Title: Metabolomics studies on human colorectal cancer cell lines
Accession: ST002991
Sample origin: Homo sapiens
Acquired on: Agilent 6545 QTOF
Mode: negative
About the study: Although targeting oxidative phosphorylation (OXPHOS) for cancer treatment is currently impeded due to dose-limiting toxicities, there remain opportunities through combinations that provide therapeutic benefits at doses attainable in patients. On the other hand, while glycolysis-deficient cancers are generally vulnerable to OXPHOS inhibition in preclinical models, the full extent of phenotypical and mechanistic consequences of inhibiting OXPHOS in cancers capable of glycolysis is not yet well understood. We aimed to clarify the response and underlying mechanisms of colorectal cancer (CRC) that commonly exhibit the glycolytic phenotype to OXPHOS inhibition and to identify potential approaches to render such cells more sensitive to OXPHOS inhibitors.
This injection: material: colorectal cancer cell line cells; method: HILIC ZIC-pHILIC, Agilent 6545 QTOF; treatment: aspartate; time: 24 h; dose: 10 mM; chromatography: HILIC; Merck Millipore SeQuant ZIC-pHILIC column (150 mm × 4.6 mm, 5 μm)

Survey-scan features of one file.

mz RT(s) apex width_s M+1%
188.955 1086 7.5e3 97 -
294.923 1086 6.1e3 62 -
417.094 1086 2.7e3 9 -
82.976 1088 2.0e3 50 -
174.971 1088 4.0e3 5 -
560.899 1089 4.0e3 62 -
162.960 1091 3.9e3 73 -
162.976 1091 2.2e3 51 -
177.040 1091 2.1e3 20 -
330.982 1093 3.7e3 10 -
603.986 1094 2.1e3 7 -
200.952 1095 2.1e3 20 -
138.941 1097 2.1e3 43 -
337.905 1097 6.1e3 128 -
562.899 1097 2.2e3 7 -
100.986 1098 3.6e3 100 -
115.934 1099 2.0e3 75 -
286.889 1099 2.0e3 17 -
400.890 1100 3.6e3 7 -
156.960 1100 2.4e3 5 -
145.014 1100 2.0e3 21 -
331.001 1101 2.2e3 26 -
306.098 1101 2.4e3 10 -
96.980 1102 9.2e3 193 -
352.861 1102 2.6e3 9 -
352.097 1103 2.9e3 43 -
120.053 1103 5.3e3 45 -
337.926 1103 3.1e3 57 -
506.992 1103 2.7e3 7 40
101.025 1103 2.5e3 23 -
458.826 1104 2.2e3 22 -
436.843 1104 2.1e3 14 -
259.022 1105 2.5e3 26 -
352.863 1105 2.8e3 7 -
549.950 1107 3.5e3 20 -
417.094 1107 3.0e3 18 -
134.062 1107 2.5e3 12 -
281.002 1107 2.4e3 130 -
527.969 1109 7.3e3 18 -
306.096 1109 2.4e3 7 -
440.884 1109 2.1e3 5 -
444.996 1109 2.0e3 6 -
571.932 1110 2.5e3 22 -
231.004 1111 2.8e3 68 -
302.927 1111 2.2e3 75 -
400.891 1112 2.8e3 6 -
333.080 1112 2.2e3 20 -
257.932 1112 2.2e3 16 -
435.086 1112 2.1e3 4 -
245.917 1113 2.3e3 23 -
134.061 1116 2.3e3 7 -
193.035 1116 2.1e3 11 -
333.058 1117 4.5e3 20 -
135.019 1120 5.7e3 18 -
87.009 1120 3.2e3 17 -
257.929 1120 2.0e3 5 -
154.995 1122 4.3e3 20 -
236.988 1122 3.9e3 20 -
1054.012 1123 2.5e3 18 -
417.095 1124 3.1e3 14 -
135.033 1124 3.3e3 19 -
111.001 1124 2.5e3 114 -
190.032 1124 2.0e3 36 -
257.930 1125 2.7e3 6 -
174.971 1126 4.6e3 11 -
400.890 1126 3.4e3 5 -
306.097 1126 2.6e3 17 -
241.964 1126 2.0e3 14 -
352.097 1127 2.8e3 6 -
237.006 1128 2.0e3 18 -
163.025 1129 3.7e3 18 -
100.934 1129 3.0e3 74 -
156.959 1130 3.0e3 14 -
144.975 1131 3.6e3 97 -
403.018 1132 2.0e3 17 -
193.035 1133 3.4e3 26 -
402.994 1133 3.2e3 19 -
199.954 1134 2.5e3 76 -
603.984 1134 2.3e3 5 -
336.920 1134 2.0e3 30 -
156.946 1134 5.3e3 57 21
238.997 1134 2.1e3 11 -
565.047 1136 9.3e3 20 -
336.898 1136 3.6e3 108 -
241.012 1137 2.3e3 18 -
310.922 1137 2.5e3 5 -
430.972 1138 2.0e3 111 -
587.028 1139 3.0e3 18 -
144.045 1139 2.7e3 67 -
156.959 1140 3.5e3 3 -
331.001 1140 2.2e3 14 -
594.960 1140 2.0e3 90 -
352.097 1141 3.3e3 8 -
257.924 1141 2.6e3 10 -
255.233 1141 2.3e3 20 -
103.004 1141 2.2e3 56 -
352.860 1142 2.1e3 28 -
78.978 1143 3.5e3 5 -
444.995 1143 2.3e3 7 -
194.939 1144 3.2e3 65 -
144.991 1145 2.7e3 44 -
391.907 1145 2.6e3 38 -
400.891 1146 2.5e3 17 -
197.958 1147 4.1e3 181 -
362.049 1147 3.0e3 18 -
137.936 1147 2.7e3 39 -
116.928 1147 2.2e3 45 -
260.920 1147 2.2e3 35 -
394.997 1147 2.1e3 4 -
306.097 1148 2.1e3 42 -
417.095 1149 4.4e3 24 -
362.052 1150 3.3e3 6 -
189.050 1150 2.8e3 22 -
370.868 1152 2.2e3 59 -
197.975 1153 2.1e3 149 -
120.052 1153 5.0e3 9 -
234.941 1153 3.3e3 5 -
196.904 1153 2.4e3 51 -
247.446 1153 2.1e3 7 -
293.175 1153 2.1e3 112 -
174.971 1154 6.4e3 5 -
233.942 1154 4.0e3 66 -
440.132 1154 3.2e3 19 -
233.924 1155 7.8e3 61 -
259.041 1155 3.7e3 15 -
353.079 1155 2.5e3 35 -
259.022 1156 7.1e3 18 -
255.232 1156 2.6e3 129 -
257.932 1156 2.2e3 6 -
292.891 1158 9.6e3 54 -
214.914 1159 2.8e3 60 -
337.925 1159 2.8e3 29 -
425.080 1159 2.8e3 19 41
259.920 1159 2.6e3 51 -
234.924 1160 6.1e3 32 -
603.985 1160 2.6e3 11 -
331.000 1160 2.6e3 11 -
257.924 1160 2.5e3 6 -
313.930 1160 5.1e3 51 -
417.095 1160 4.7e3 3 26
560.899 1160 3.8e3 7 -
155.962 1161 5.9e3 64 -
194.906 1161 2.7e3 60 -
115.934 1161 2.3e3 77 -
234.004 1162 4.2e3 68 -
234.022 1162 3.0e3 62 -
128.022 1162 3.6e3 61 -
350.870 1163 3.2e3 61 -
313.951 1163 2.4e3 22 -
234.924 1164 5.7e3 23 -
293.890 1164 2.7e3 46 -
92.026 1164 2.2e3 95 -
239.158 1165 2.1e3 101 -
233.020 1166 2.8e3 70 -
744.082 1166 2.7e3 22 -
292.911 1166 4.9e3 21 -
435.082 1166 3.3e3 26 -
132.030 1168 3.4e3 21 -
371.538 1168 3.1e3 18 -
310.901 1168 6.8e3 57 19
146.025 1168 4.0e3 55 -
132.923 1169 2.8e3 82 -
416.840 1169 2.4e3 57 -
156.947 1170 7.0e3 50 -
234.942 1170 2.8e3 6 -
173.974 1170 8.3e3 72 -
188.998 1171 2.2e3 37 -
258.940 1172 4.9e3 122 -
189.031 1172 2.3e3 11 -
146.040 1172 2.0e3 69 -
418.075 1172 2.2e3 88 -
310.876 1173 4.0e3 55 -
560.899 1173 3.2e3 14 -
190.031 1173 2.7e3 52 -
85.030 1173 2.2e3 20 -
199.954 1173 2.0e3 43 -
239.041 1174 2.3e3 14 -
170.997 1174 2.1e3 49 -
238.979 1174 4.0e3 97 -
345.000 1174 2.0e3 64 -
283.029 1175 2.7e3 23 -
175.036 1175 2.1e3 16 -
87.021 1176 5.4e3 24 -
244.905 1176 4.7e3 38 -
115.921 1176 4.1e3 154 -
221.030 1176 3.1e3 24 -
161.061 1177 9.1e3 22 -
417.094 1177 4.3e3 14 -
120.053 1178 4.9e3 32 -
113.025 1178 2.2e3 19 -
204.913 1178 7.4e3 42 -
174.971 1178 4.8e3 5 -
125.024 1178 4.4e3 24 -
611.142 1178 2.4e3 23 -
205.069 1178 2.3e3 24 -
244.924 1178 2.3e3 24 -
181.060 1179 7.0e3 22 -
61.999 1179 6.5e3 37 -
359.140 1179 4.3e3 16 -
99.009 1179 4.1e3 22 -
201.038 1179 3.9e3 23 -
117.020 1179 3.4e3 24 -
380.975 1179 2.9e3 125 -
117.033 1179 2.0e3 22 -
223.045 1179 2.0e3 23 -
359.118 1180 7.9e3 17 -
190.014 1180 5.4e3 61 23
221.012 1180 5.1e3 23 -
99.021 1180 2.7e3 24 -
101.025 1180 2.4e3 11 -
205.052 1180 4.5e3 23 -
223.169 1180 2.3e3 9 -
141.019 1182 2.8e3 22 -
181.077 1182 2.7e3 22 -
242.051 1182 2.3e3 23 -
306.076 1182 3.4e3 53 -
430.971 1183 2.2e3 47 -
125.038 1184 2.3e3 27 -
242.978 1184 2.0e3 16 -
239.022 1185 4.9e3 24 -
330.979 1185 3.8e3 250 -
241.965 1185 2.3e3 85 -
156.959 1185 3.0e3 15 -
432.815 1185 2.2e3 27 -
156.945 1187 5.4e3 19 -
234.922 1187 4.1e3 12 -
326.850 1187 3.9e3 35 -
366.843 1187 2.5e3 37 -
234.940 1187 2.3e3 9 -
244.924 1187 2.2e3 17 -
242.980 1189 2.4e3 30 -
257.930 1189 2.3e3 5 -
302.927 1189 2.2e3 78 -
164.999 1189 2.0e3 5 -
204.930 1190 3.7e3 57 -
337.926 1190 2.5e3 30 -
326.872 1192 2.4e3 40 -
382.818 1193 3.3e3 14 -
448.788 1193 2.1e3 28 -
111.001 1193 2.0e3 16 -
382.815 1193 2.9e3 16 -
260.900 1195 3.1e3 7 -
260.879 1196 4.9e3 40 -
394.998 1197 2.3e3 12 -
120.053 1199 5.2e3 10 -
342.846 1199 2.5e3 39 -
560.899 1200 3.4e3 15 -
417.094 1200 2.6e3 17 -
144.975 1201 3.5e3 39 -
382.816 1201 2.6e3 20 -
154.077 1204 5.7e3 195 -
78.977 1204 2.7e3 5 -
398.816 1204 2.0e3 14 -
464.762 1205 2.5e3 41 -
342.824 1206 5.0e3 44 -
482.960 1206 3.4e3 20 -
174.959 1207 4.0e3 21 -
156.960 1209 2.1e3 11 -
603.987 1210 2.3e3 5 -
1047.904 1211 2.9e3 369 -
199.953 1211 2.2e3 14 -
236.877 1212 5.2e3 9 -
398.791 1212 3.6e3 59 -
257.929 1213 2.1e3 3 -
222.885 1214 2.2e3 112 -
138.942 1217 8.4e3 137 -
257.925 1218 2.2e3 11 -
337.905 1218 4.5e3 188 -
120.053 1218 4.5e3 19 -
294.825 1218 2.2e3 20 -
358.821 1221 3.9e3 28 -
276.873 1221 3.8e3 38 -
414.788 1221 2.1e3 20 -
138.956 1222 5.3e3 85 -
292.846 1222 2.9e3 19 -
458.754 1222 2.4e3 47 -
258.940 1222 3.6e3 66 -
236.909 1222 2.0e3 9 -
360.796 1223 2.6e3 30 -
278.851 1224 2.0e3 76 -
414.765 1224 4.8e3 78 -
238.860 1225 3.4e3 18 -
174.955 1226 3.2e3 19 -
480.736 1226 3.5e3 102 -
276.853 1227 6.3e3 114 -
596.665 1230 2.0e3 22 -
156.914 1231 2.1e3 68 -
220.905 1231 5.5e3 123 -
360.800 1231 2.3e3 6 -
496.710 1232 4.6e3 72 -
496.737 1232 2.2e3 13 -
436.772 1232 2.0e3 51 -
173.006 1233 2.2e3 7 -
498.708 1234 2.3e3 70 -
358.798 1235 6.4e3 99 -
72.981 1235 4.5e3 78 -
417.094 1235 2.3e3 37 -
394.997 1235 2.1e3 11 -
294.825 1236 2.7e3 50 -
129.034 1236 2.0e3 22 -
72.970 1237 8.2e3 74 -
374.773 1237 5.9e3 64 -
358.821 1237 3.7e3 16 -
374.795 1237 3.0e3 9 -
116.973 1237 6.6e3 101 -
129.019 1237 4.6e3 18 -
120.053 1237 4.2e3 7 -
336.817 1237 3.3e3 66 -
173.008 1238 3.0e3 23 -
560.899 1239 3.0e3 28 -
512.685 1239 2.6e3 30 -
337.926 1239 2.4e3 42 -
360.796 1239 2.3e3 28 -
85.041 1240 2.8e3 18 -
162.949 1240 2.5e3 85 -
98.952 1240 2.0e3 11 -
474.728 1241 3.2e3 51 -
376.771 1241 3.2e3 45 -
292.846 1242 3.4e3 48 -
85.030 1243 4.8e3 22 -
78.977 1243 2.8e3 46 -
430.739 1245 2.7e3 48 -
374.795 1246 3.0e3 24 -
414.789 1246 2.3e3 5 -
87.009 1247 3.6e3 20 -
238.878 1247 2.4e3 61 -
238.859 1247 3.8e3 57 -
174.957 1247 3.0e3 20 -
134.916 1247 2.7e3 24 -
111.009 1248 7.8e3 22 -
292.827 1248 6.5e3 75 -
480.762 1248 2.0e3 8 -
111.022 1249 3.8e3 21 -
496.737 1251 2.4e3 26 -
90.022 1252 2.0e3 14 -
96.960 1253 9.6e3 24 -
231.005 1254 2.2e3 69 -
120.053 1255 4.3e3 7 -
416.762 1257 2.1e3 64 -
236.879 1258 8.2e3 60 -
257.925 1258 2.2e3 6 -
111.022 1258 2.0e3 5 -
118.957 1261 2.4e3 22 -
281.002 1262 2.1e3 32 -
580.691 1267 2.1e3 41 -
276.873 1268 3.3e3 58 -
596.667 1268 2.1e3 42 -
458.754 1268 2.1e3 48 -
331.000 1268 2.1e3 32 -
239.159 1269 2.0e3 13 -
374.795 1270 2.4e3 23 -
360.797 1270 2.3e3 12 -
398.814 1270 2.0e3 35 -
342.845 1274 2.3e3 4 -
127.026 1274 1.9e3 87 -
120.053 1277 4.7e3 17 -
358.821 1278 3.5e3 34 -
236.879 1279 5.0e3 21 -
360.797 1279 2.1e3 27 -
560.899 1284 2.6e3 21 -
144.991 1285 2.6e3 125 -
231.004 1286 2.0e3 37 -
191.037 1287 2.2e3 30 -
337.926 1287 2.1e3 24 -
603.985 1287 2.0e3 8 -
414.768 1288 2.5e3 7 -
281.003 1288 2.0e3 44 -
398.814 1289 2.1e3 13 -
100.999 1289 2.1e3 97 -
417.095 1289 2.6e3 28 -
342.846 1289 2.4e3 39 -
156.960 1289 2.1e3 14 -
417.072 1290 4.3e3 40 -
174.972 1290 2.3e3 5 -
358.819 1291 2.6e3 7 -
144.975 1292 3.2e3 60 -
242.980 1292 2.1e3 26 -
111.008 1292 2.0e3 10 -
78.978 1293 2.9e3 39 -
120.053 1293 4.6e3 4 -
255.233 1297 2.5e3 75 -
414.765 1297 2.3e3 12 -
156.960 1300 2.5e3 3 -
394.997 1300 2.0e3 33 -
260.902 1301 2.3e3 7 -
257.930 1301 2.2e3 6 -
382.817 1302 2.5e3 46 -
138.956 1304 3.0e3 24 -
603.986 1304 2.3e3 5 -
180.989 1304 2.2e3 57 -
111.001 1305 2.1e3 16 -
616.981 1306 2.0e3 20 -
326.850 1308 3.3e3 58 -
174.971 1309 4.9e3 7 -
579.026 1310 8.1e3 22 -
444.970 1311 3.8e3 7 -
352.097 1311 3.6e3 39 -
394.997 1312 2.3e3 10 -
100.986 1313 2.9e3 75 -
288.971 1314 2.4e3 19 -
